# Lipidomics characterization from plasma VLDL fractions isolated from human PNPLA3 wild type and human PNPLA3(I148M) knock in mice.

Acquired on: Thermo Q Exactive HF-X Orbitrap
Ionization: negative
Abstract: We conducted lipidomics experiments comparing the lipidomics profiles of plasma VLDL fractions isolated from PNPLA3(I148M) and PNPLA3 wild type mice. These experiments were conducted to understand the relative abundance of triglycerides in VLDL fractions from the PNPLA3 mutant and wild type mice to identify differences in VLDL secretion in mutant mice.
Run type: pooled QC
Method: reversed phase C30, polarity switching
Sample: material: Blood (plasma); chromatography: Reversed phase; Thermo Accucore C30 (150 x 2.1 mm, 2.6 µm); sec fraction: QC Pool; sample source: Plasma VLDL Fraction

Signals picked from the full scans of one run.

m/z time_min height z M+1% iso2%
737.5831 18.21 1.0e5 - - -
514.8940 18.22 1.3e5 - - -
472.9358 18.22 1.0e5 - - -
560.8767 18.24 9.6e4 - - -
582.8826 18.24 8.4e4 - - -
1833.9378 18.25 1.3e5 - - -
349.8753 18.25 1.2e5 - - -
1633.9498 18.27 1.0e5 - - -
396.8919 18.27 9.1e4 - - -
208.0727 18.27 8.9e4 - - -
230.0976 18.28 1.2e5 - - -
362.9417 18.28 1.2e5 - - -
229.1084 18.28 9.1e4 - - -
232.9320 18.29 1.2e5 - - -
521.4946 18.29 1.1e5 - - -
264.9345 18.29 1.1e5 - - -
710.6516 18.31 1.3e5 - - -
852.9659 18.31 1.1e5 - - -
317.9656 18.31 8.8e4 - - -
497.4213 18.31 8.5e4 - - -
249.0232 18.32 1.8e5 - - -
635.6362 18.32 1.0e5 - - -
492.8565 18.32 9.6e4 - - -
249.0020 18.34 3.6e5 - - -
224.8738 18.34 1.8e5 - - -
927.6808 18.34 1.7e5 1 64 -
541.5082 18.34 1.3e5 - - -
313.0467 18.34 1.1e5 - - -
799.6719 18.34 1.0e5 - - -
652.8293 18.34 9.6e4 - - -
427.1566 18.34 9.2e4 - - -
856.6909 18.37 2.8e5 1 71 -
500.9070 18.37 9.2e4 - - -
457.1674 18.38 9.6e4 - - -
287.0696 18.38 9.1e4 - - -
250.9809 18.40 1.5e5 - - -
306.9195 18.40 1.1e5 - - -
346.9976 18.40 9.7e4 - - -
469.4268 18.40 9.5e4 - - -
250.9644 18.40 9.2e4 - - -
